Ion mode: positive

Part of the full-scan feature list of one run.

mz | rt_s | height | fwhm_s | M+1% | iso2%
679.290 | 384 | 5.1e1 | 6 | - | -
679.303 | 388 | 4.5e1 | 5 | - | -
559.204 | 388 | 3.6e1 | 5 | - | -
182.981 | 389 | 4.7e1 | 7 | - | -
159.973 | 391 | 3.6e1 | 16 | - | -
649.288 | 392 | 1.1e2 | 2 | 38 | -
169.985 | 392 | 3.4e1 | 17 | - | -
112.020 | 393 | 5.1e1 | 33 | - | -
649.284 | 393 | 7.3e1 | 3 | - | -
156.976 | 394 | 4.2e1 | 9 | - | -
182.984 | 397 | 4.8e1 | 5 | - | -
141.964 | 401 | 8.6e1 | 19 | - | -
154.995 | 401 | 6.9e1 | 25 | - | -
130.971 | 404 | 1.4e2 | 319 | - | -
112.019 | 409 | 4.9e1 | 16 | - | -
169.984 | 410 | 3.5e1 | 28 | - | -
159.971 | 414 | 4.3e1 | 22 | 19 | -
158.008 | 415 | 1.3e2 | 430 | - | -
111.989 | 415 | 3.9e1 | 8 | - | -
171.998 | 415 | 3.4e1 | 20 | - | -
110.022 | 416 | 5.4e1 | 122 | - | -
159.971 | 426 | 4.2e1 | 31 | - | -
130.013 | 427 | 7.9e1 | 94 | - | -
163.044 | 428 | 5.2e1 | 7 | - | -
172.000 | 428 | 3.8e1 | 13 | - | -
154.997 | 432 | 6.0e1 | 8 | - | -
156.978 | 433 | 3.6e1 | 4 | - | -
156.973 | 437 | 3.5e1 | 16 | - | -
141.965 | 440 | 1.0e2 | 76 | - | -
102.017 | 448 | 6.5e1 | 46 | - | -
111.988 | 448 | 5.4e1 | 53 | - | -
169.984 | 451 | 4.3e1 | 14 | 19 | -
171.999 | 460 | 3.7e1 | 33 | - | -
159.973 | 465 | 4.3e1 | 12 | - | -
143.046 | 466 | 3.7e1 | 36 | - | -
172.003 | 474 | 3.7e1 | 7 | - | -
115.969 | 475 | 3.4e1 | 20 | - | -
182.987 | 476 | 4.6e1 | 4 | - | -
156.977 | 477 | 3.5e1 | 8 | - | -
156.971 | 479 | 3.7e1 | 9 | - | -
159.974 | 484 | 4.1e1 | 7 | - | -
111.987 | 487 | 5.1e1 | 16 | - | -
171.998 | 489 | 3.7e1 | 24 | - | -
159.971 | 492 | 4.0e1 | 38 | - | -
228.200 | 493 | 7.3e1 | 8 | - | -
182.984 | 493 | 5.7e1 | 12 | - | -
228.203 | 495 | 7.0e1 | 11 | - | -
102.017 | 496 | 5.1e1 | 56 | - | -
184.988 | 496 | 3.6e1 | 14 | - | -
141.965 | 498 | 9.1e1 | 43 | - | -
154.994 | 500 | 6.6e1 | 32 | - | -
169.985 | 501 | 3.9e1 | 19 | - | -
172.000 | 502 | 4.5e1 | 24 | - | -
130.013 | 503 | 8.4e1 | 151 | - | -
158.010 | 505 | 1.0e2 | 5 | - | -
115.968 | 505 | 3.5e1 | 19 | - | -
182.982 | 506 | 4.7e1 | 8 | - | -
156.974 | 512 | 4.8e1 | 3 | - | -
139.994 | 512 | 3.7e1 | 10 | - | -
128.956 | 513 | 1.0e2 | 288 | - | -
100.512 | 514 | 3.4e1 | 81 | - | -
139.991 | 516 | 4.2e1 | 9 | - | -
184.987 | 526 | 4.6e1 | 11 | - | -
182.983 | 529 | 5.3e1 | 5 | - | -
154.997 | 532 | 5.4e1 | 7 | - | -
169.986 | 533 | 4.2e1 | 6 | 10 | -
141.965 | 535 | 8.8e1 | 17 | - | -
486.099 | 537 | 6.7e1 | 6 | - | -
281.110 | 537 | 5.0e1 | 5 | - | -
404.211 | 537 | 1.9e2 | 8 | 26 | -
105.074 | 537 | 1.4e2 | 11 | 13 | -
474.253 | 537 | 1.4e2 | 11 | - | -
267.130 | 537 | 1.0e2 | 10 | - | -
790.380 | 537 | 9.8e1 | 5 | 45 | 24
419.229 | 537 | 9.2e1 | 9 | - | -
121.070 | 537 | 9.2e1 | 10 | - | -
488.268 | 537 | 4.4e1 | 3 | - | -
432.241 | 538 | 7.7e1 | 18 | - | -
409.166 | 538 | 7.2e1 | 9 | - | -
466.227 | 538 | 8.6e1 | 6 | 29 | -
425.142 | 538 | 5.4e1 | 14 | - | -
487.108 | 538 | 4.3e1 | 5 | - | -
369.179 | 539 | 4.9e1 | 8 | - | -
488.263 | 540 | 4.3e1 | 9 | - | -
184.992 | 540 | 3.5e1 | 8 | - | -
159.971 | 546 | 3.9e1 | 24 | - | -
409.163 | 548 | 4.2e1 | 5 | - | -
169.986 | 548 | 3.9e1 | 9 | - | -
182.983 | 548 | 5.4e1 | 5 | - | -
102.020 | 549 | 4.6e1 | 10 | - | -
409.168 | 552 | 4.3e1 | 14 | - | -
154.994 | 555 | 6.0e1 | 21 | - | -
186.964 | 556 | 1.3e2 | 89 | - | -
184.992 | 556 | 3.7e1 | 5 | - | -
182.985 | 557 | 6.2e1 | 4 | - | -
288.295 | 557 | 5.2e1 | 14 | - | -
169.982 | 559 | 3.6e1 | 4 | - | -
404.214 | 560 | 5.8e1 | 4 | 21 | -
432.242 | 560 | 5.4e1 | 9 | 32 | -
419.224 | 561 | 4.5e1 | 6 | - | -
156.979 | 561 | 3.9e1 | 4 | - | -
242.290 | 562 | 1.3e2 | 21 | 20 | -
182.983 | 562 | 5.8e1 | 5 | - | -
141.965 | 565 | 8.6e1 | 145 | - | -
184.991 | 569 | 4.2e1 | 7 | - | -
156.977 | 569 | 3.7e1 | 8 | - | -
182.988 | 572 | 5.4e1 | 5 | - | -
184.990 | 577 | 4.3e1 | 4 | - | -
156.979 | 577 | 3.6e1 | 9 | - | -
182.981 | 578 | 5.5e1 | 8 | - | -
141.968 | 579 | 7.7e1 | 4 | - | -
139.993 | 580 | 4.1e1 | 72 | - | -
169.984 | 584 | 3.6e1 | 30 | - | -
154.995 | 586 | 6.5e1 | 23 | - | -
102.015 | 588 | 3.9e1 | 20 | - | -
154.993 | 591 | 5.8e1 | 8 | - | -
182.981 | 591 | 5.2e1 | 6 | - | -
171.995 | 593 | 3.4e1 | 10 | - | -
139.991 | 595 | 4.2e1 | 10 | - | -
184.993 | 597 | 4.2e1 | 11 | 22 | -
111.989 | 597 | 3.9e1 | 4 | - | -
186.966 | 598 | 1.2e2 | 5 | - | -
159.974 | 598 | 3.5e1 | 5 | - | -
159.971 | 600 | 3.4e1 | 9 | - | -
154.992 | 601 | 6.4e1 | 20 | - | -
182.984 | 601 | 6.4e1 | 8 | - | -
102.016 | 601 | 4.2e1 | 6 | - | -
184.986 | 601 | 3.5e1 | 6 | - | -
191.185 | 603 | 3.5e1 | 12 | - | -
346.300 | 604 | 8.0e1 | 13 | - | -
135.121 | 606 | 3.7e1 | 20 | - | -
182.980 | 608 | 4.3e1 | 3 | - | -
346.300 | 610 | 6.1e1 | 9 | 25 | -
186.963 | 610 | 1.1e2 | 8 | - | -
390.332 | 611 | 3.4e1 | 8 | - | -
184.990 | 611 | 3.8e1 | 3 | - | -
100.512 | 612 | 4.1e1 | 35 | - | -
111.987 | 615 | 3.6e1 | 23 | - | -
102.017 | 616 | 4.0e1 | 4 | - | -
139.993 | 618 | 4.7e1 | 32 | - | -
354.294 | 618 | 3.9e1 | 3 | - | -
141.963 | 621 | 6.6e1 | 4 | - | -
182.981 | 624 | 5.1e1 | 3 | - | -
354.292 | 624 | 4.9e1 | 12 | - | -
346.299 | 625 | 4.9e1 | 10 | - | -
184.990 | 626 | 5.0e1 | 20 | - | -
149.958 | 630 | 4.0e1 | 31 | - | -
186.964 | 632 | 1.2e2 | 40 | - | -
154.994 | 632 | 6.7e1 | 24 | - | -
354.288 | 644 | 4.6e1 | 13 | - | -
184.991 | 645 | 3.7e1 | 3 | - | -
186.967 | 646 | 9.9e1 | 5 | - | -
182.980 | 647 | 5.3e1 | 5 | - | -
111.524 | 647 | 3.9e1 | 52 | - | -
154.996 | 648 | 5.5e1 | 13 | - | -
139.993 | 652 | 4.8e1 | 23 | - | -
182.981 | 655 | 5.5e1 | 7 | - | -
139.992 | 659 | 5.2e1 | 13 | - | -
102.017 | 659 | 3.6e1 | 12 | - | -
139.994 | 660 | 6.5e1 | 24 | - | -
182.978 | 660 | 5.8e1 | 11 | - | -
184.994 | 660 | 4.6e1 | 7 | - | -
186.964 | 661 | 1.0e2 | 25 | - | -
130.013 | 661 | 7.3e1 | 58 | - | -
184.990 | 663 | 5.7e1 | 27 | - | -
141.967 | 664 | 7.4e1 | 5 | - | -
154.991 | 668 | 5.5e1 | 7 | - | -
154.992 | 674 | 5.0e1 | 6 | - | -
184.988 | 682 | 6.0e1 | 7 | - | -
154.991 | 683 | 4.7e1 | 4 | - | -
182.992 | 685 | 3.9e1 | 4 | - | -
141.967 | 688 | 6.7e1 | 6 | - | -
101.074 | 688 | 3.5e1 | 42 | - | -
182.976 | 689 | 6.2e1 | 6 | - | -
141.964 | 693 | 7.3e1 | 8 | - | -
130.013 | 695 | 6.7e1 | 52 | - | -
335.282 | 701 | 3.7e1 | 8 | - | -
141.965 | 702 | 7.0e1 | 3 | - | -
572.431 | 704 | 4.9e1 | 4 | - | -
182.980 | 705 | 6.6e1 | 6 | - | -
186.967 | 706 | 8.1e1 | 15 | - | -
143.965 | 706 | 3.5e1 | 37 | - | -
184.991 | 707 | 7.3e1 | 43 | - | -
485.389 | 709 | 3.7e1 | 3 | - | -
182.980 | 710 | 6.0e1 | 6 | - | -
130.974 | 711 | 4.2e1 | 5 | - | -
366.320 | 711 | 4.7e1 | 4 | - | -
141.965 | 712 | 6.7e1 | 22 | - | -
154.993 | 713 | 4.9e1 | 28 | - | -
586.447 | 713 | 3.4e1 | 9 | - | -
529.413 | 714 | 3.9e1 | 9 | - | -
485.391 | 714 | 3.7e1 | 4 | - | -
454.375 | 714 | 6.1e1 | 11 | - | -
141.963 | 716 | 5.5e1 | 4 | - | -
529.426 | 716 | 4.4e1 | 5 | - | -
401.293 | 716 | 3.9e1 | 4 | - | -
441.367 | 717 | 4.2e1 | 5 | - | -
454.381 | 718 | 7.0e1 | 13 | - | -
379.306 | 719 | 5.2e1 | 6 | - | -
529.412 | 720 | 4.8e1 | 5 | - | -
366.328 | 721 | 5.2e1 | 11 | - | -
572.435 | 721 | 8.6e1 | 16 | - | -
542.436 | 722 | 4.8e1 | 3 | - | -
498.400 | 722 | 6.9e1 | 15 | - | -
616.468 | 724 | 5.3e1 | 23 | - | -
401.289 | 724 | 3.5e1 | 7 | - | -
139.992 | 725 | 6.5e1 | 44 | - | -
485.384 | 725 | 4.8e1 | 3 | - | -
165.991 | 725 | 3.5e1 | 18 | - | -
130.972 | 726 | 3.9e1 | 5 | - | -
660.489 | 727 | 3.7e1 | 12 | - | -
616.459 | 727 | 5.9e1 | 11 | - | -
529.421 | 728 | 4.6e1 | 15 | - | -
542.428 | 728 | 5.1e1 | 6 | 36 | -
380.330 | 728 | 4.0e1 | 6 | - | -
423.341 | 729 | 5.1e1 | 5 | - | -
139.994 | 729 | 6.7e1 | 5 | - | -
572.441 | 730 | 9.4e1 | 12 | - | -
445.311 | 730 | 3.4e1 | 7 | - | -
154.987 | 730 | 6.3e1 | 7 | - | -
143.965 | 730 | 4.2e1 | 14 | - | -
115.970 | 731 | 3.8e1 | 11 | 13 | -
498.403 | 732 | 7.6e1 | 20 | - | -
484.386 | 732 | 1.7e2 | 31 | - | -
542.435 | 732 | 5.0e1 | 3 | - | -
528.413 | 733 | 1.6e2 | 28 | 31 | -
154.995 | 733 | 4.5e1 | 5 | - | -
511.385 | 733 | 3.5e1 | 12 | - | -
158.008 | 733 | 8.9e1 | 19 | - | -
335.284 | 734 | 7.7e1 | 29 | - | -
184.993 | 734 | 7.1e1 | 9 | - | -
485.393 | 734 | 5.5e1 | 8 | - | -
454.377 | 735 | 1.0e2 | 21 | - | -
423.334 | 735 | 5.9e1 | 22 | - | -
401.294 | 735 | 4.4e1 | 14 | - | -
467.364 | 735 | 3.7e1 | 11 | - | -
396.336 | 735 | 7.7e1 | 28 | - | -
410.351 | 736 | 8.7e1 | 37 | - | -
366.323 | 736 | 6.9e1 | 17 | - | -
379.309 | 736 | 6.7e1 | 17 | - | -
441.366 | 736 | 4.4e1 | 17 | - | -
424.363 | 737 | 4.5e1 | 8 | - | -
600.476 | 738 | 3.5e1 | 6 | - | -
186.969 | 738 | 7.2e1 | 5 | - | -
182.978 | 739 | 7.4e1 | 15 | - | -
380.336 | 739 | 3.8e1 | 3 | - | -
186.974 | 741 | 8.0e1 | 3 | - | -
143.969 | 741 | 4.0e1 | 7 | - | -
184.991 | 742 | 7.7e1 | 16 | - | -
528.412 | 742 | 7.2e1 | 4 | - | -
223.993 | 742 | 3.7e1 | 20 | - | -
335.286 | 743 | 4.7e1 | 5 | - | -
512.417 | 747 | 4.6e1 | 10 | - | -
130.970 | 748 | 3.5e1 | 9 | - | -
158.008 | 748 | 7.1e1 | 63 | - | -
130.013 | 749 | 4.6e1 | 33 | - | -
484.390 | 749 | 6.8e1 | 7 | - | -
205.091 | 751 | 3.4e1 | 5 | - | -
141.001 | 751 | 4.4e1 | 26 | - | -
279.165 | 752 | 5.2e1 | 9 | - | -
556.441 | 752 | 4.9e1 | 7 | - | -
112.520 | 752 | 3.5e1 | 4 | - | -
186.971 | 753 | 7.5e1 | 15 | - | -
223.990 | 755 | 4.1e1 | 6 | - | -
366.323 | 756 | 3.6e1 | 10 | - | -
128.957 | 757 | 3.5e1 | 19 | - | -
149.028 | 758 | 1.4e2 | 27 | - | -
512.421 | 758 | 5.4e1 | 9 | - | -
205.095 | 758 | 3.7e1 | 3 | - | -
396.341 | 759 | 4.7e1 | 6 | - | -
468.388 | 759 | 4.0e1 | 9 | - | -
498.409 | 759 | 3.8e1 | 8 | - | -
279.167 | 759 | 5.2e1 | 7 | - | -
205.092 | 760 | 4.2e1 | 9 | - | -
600.473 | 762 | 3.9e1 | 7 | - | -
454.380 | 762 | 5.1e1 | 13 | - | -
484.386 | 763 | 5.5e1 | 9 | - | -
468.387 | 765 | 5.9e1 | 5 | - | -
512.419 | 766 | 6.0e1 | 16 | - | -
512.414 | 766 | 6.5e1 | 4 | - | -
468.394 | 766 | 5.6e1 | 11 | - | -
424.362 | 766 | 3.9e1 | 4 | - | -
141.964 | 767 | 6.9e1 | 46 | - | -
484.394 | 767 | 6.4e1 | 7 | - | -
154.981 | 767 | 5.5e1 | 8 | - | -
102.511 | 768 | 3.5e1 | 16 | - | -
380.339 | 769 | 3.6e1 | 6 | - | -
468.385 | 770 | 5.5e1 | 15 | - | -
380.330 | 771 | 3.7e1 | 9 | - | -
143.966 | 771 | 5.8e1 | 32 | - | -
335.284 | 771 | 3.6e1 | 24 | - | -
424.368 | 773 | 4.8e1 | 13 | - | -
396.346 | 774 | 4.9e1 | 8 | - | -
186.975 | 774 | 7.0e1 | 4 | - | -
512.408 | 774 | 4.9e1 | 5 | - | -
141.001 | 775 | 4.4e1 | 16 | - | -
542.426 | 775 | 3.9e1 | 11 | - | -
149.959 | 776 | 3.5e1 | 17 | - | -
149.029 | 776 | 4.6e1 | 19 | - | -
156.991 | 776 | 3.9e1 | 4 | - | -
484.384 | 777 | 5.9e1 | 14 | - | -
186.986 | 777 | 5.0e1 | 4 | - | -
130.014 | 777 | 4.4e1 | 5 | - | -
454.381 | 778 | 5.1e1 | 8 | - | -
394.351 | 779 | 3.5e1 | 20 | - | -
498.404 | 779 | 3.5e1 | 10 | - | -
165.990 | 780 | 3.7e1 | 19 | - | -
658.511 | 780 | 3.4e1 | 5 | - | -
614.482 | 781 | 3.6e1 | 5 | - | -
141.990 | 782 | 5.2e1 | 7 | - | -
498.395 | 783 | 3.5e1 | 5 | - | -
223.995 | 784 | 5.8e1 | 13 | - | -
468.395 | 784 | 5.5e1 | 11 | - | -
396.349 | 784 | 5.5e1 | 14 | - | -
141.962 | 786 | 6.7e1 | 6 | - | -
484.390 | 786 | 6.0e1 | 7 | - | -
154.975 | 786 | 5.4e1 | 6 | - | -
223.992 | 788 | 7.3e1 | 2 | - | -
186.978 | 789 | 8.0e1 | 11 | - | -
484.383 | 789 | 6.6e1 | 6 | - | -
394.352 | 789 | 3.5e1 | 8 | - | -
512.406 | 789 | 5.2e1 | 5 | - | -
614.477 | 790 | 4.4e1 | 13 | 40 | -
454.380 | 791 | 3.7e1 | 4 | - | -
149.957 | 792 | 4.2e1 | 7 | - | -
570.459 | 792 | 5.1e1 | 10 | - | -
113.021 | 793 | 3.4e1 | 7 | - | -
512.417 | 793 | 4.5e1 | 7 | - | -
154.971 | 793 | 3.8e1 | 4 | - | -
165.992 | 794 | 4.1e1 | 12 | - | -
366.327 | 794 | 4.0e1 | 17 | - | -
420.357 | 794 | 3.4e1 | 6 | - | -
182.972 | 794 | 1.1e2 | 35 | - | -
223.996 | 794 | 6.9e1 | 10 | - | -
115.969 | 794 | 4.1e1 | 85 | - | -
454.387 | 795 | 4.5e1 | 4 | - | -
422.376 | 796 | 4.5e1 | 12 | - | -
526.421 | 797 | 4.3e1 | 4 | - | -
154.979 | 798 | 5.9e1 | 4 | - | -
165.990 | 798 | 5.1e1 | 45 | - | -
570.453 | 798 | 4.7e1 | 6 | - | -
186.986 | 799 | 6.2e1 | 7 | - | -
424.379 | 799 | 5.8e1 | 4 | - | -
410.362 | 800 | 6.8e1 | 30 | - | -
498.406 | 800 | 3.7e1 | 7 | - | -
100.015 | 800 | 3.6e1 | 83 | - | -
512.408 | 800 | 4.6e1 | 9 | - | -
149.959 | 801 | 3.8e1 | 7 | - | -
154.971 | 801 | 4.6e1 | 9 | - | -
158.970 | 802 | 6.8e1 | 4 | - | -
482.411 | 803 | 6.2e1 | 7 | - | -
145.964 | 803 | 3.6e1 | 3 | - | -
186.975 | 805 | 7.0e1 | 3 | - | -
396.350 | 805 | 6.0e1 | 10 | - | -
113.969 | 806 | 5.1e1 | 23 | - | -
526.425 | 806 | 4.3e1 | 6 | - | -
141.988 | 807 | 5.3e1 | 7 | - | -
408.361 | 808 | 4.4e1 | 3 | - | -
398.375 | 808 | 3.6e1 | 5 | - | -
498.402 | 809 | 4.6e1 | 5 | - | -
139.993 | 809 | 1.1e2 | 68 | - | -
424.380 | 809 | 6.3e1 | 10 | - | -
434.379 | 810 | 4.2e1 | 14 | - | -
394.347 | 810 | 4.1e1 | 16 | - | -
396.354 | 810 | 6.4e1 | 15 | - | -
484.392 | 811 | 7.9e1 | 21 | - | -
746.570 | 811 | 3.9e1 | 4 | - | -
434.386 | 811 | 5.2e1 | 3 | - | -
522.501 | 811 | 3.6e1 | 4 | - | -
466.432 | 812 | 3.5e1 | 5 | - | -
614.491 | 812 | 6.3e1 | 9 | - | -
141.991 | 812 | 4.0e1 | 5 | - | -
510.495 | 813 | 3.5e1 | 6 | - | -
408.364 | 813 | 5.8e1 | 8 | - | -
513.437 | 813 | 4.4e1 | 4 | - | -
223.996 | 814 | 9.9e1 | 7 | - | -
158.968 | 814 | 6.7e1 | 20 | - | -
528.416 | 814 | 6.0e1 | 26 | - | -
408.370 | 814 | 4.4e1 | 6 | - | -
570.456 | 814 | 5.9e1 | 5 | - | -
448.398 | 814 | 3.9e1 | 15 | - | -
526.423 | 815 | 5.4e1 | 6 | - | -
149.958 | 815 | 4.1e1 | 18 | - | -
335.281 | 815 | 3.8e1 | 5 | - | -
186.980 | 815 | 7.2e1 | 5 | - | -
412.396 | 815 | 3.9e1 | 4 | - | -
422.379 | 816 | 6.0e1 | 21 | - | -
484.387 | 816 | 8.1e1 | 8 | - | -
434.371 | 816 | 5.5e1 | 4 | - | -
182.968 | 817 | 1.2e2 | 10 | - | -
410.365 | 817 | 8.5e1 | 6 | - | -
141.964 | 817 | 6.7e1 | 22 | - | -
434.381 | 817 | 4.8e1 | 8 | - | -
508.494 | 817 | 3.6e1 | 4 | - | -
186.982 | 818 | 8.1e1 | 4 | - | -
528.423 | 818 | 6.3e1 | 6 | - | -
141.989 | 818 | 4.9e1 | 5 | - | -
462.409 | 818 | 4.6e1 | 11 | - | -
427.393 | 818 | 4.4e1 | 8 | - | -
142.996 | 818 | 3.5e1 | 19 | - | -
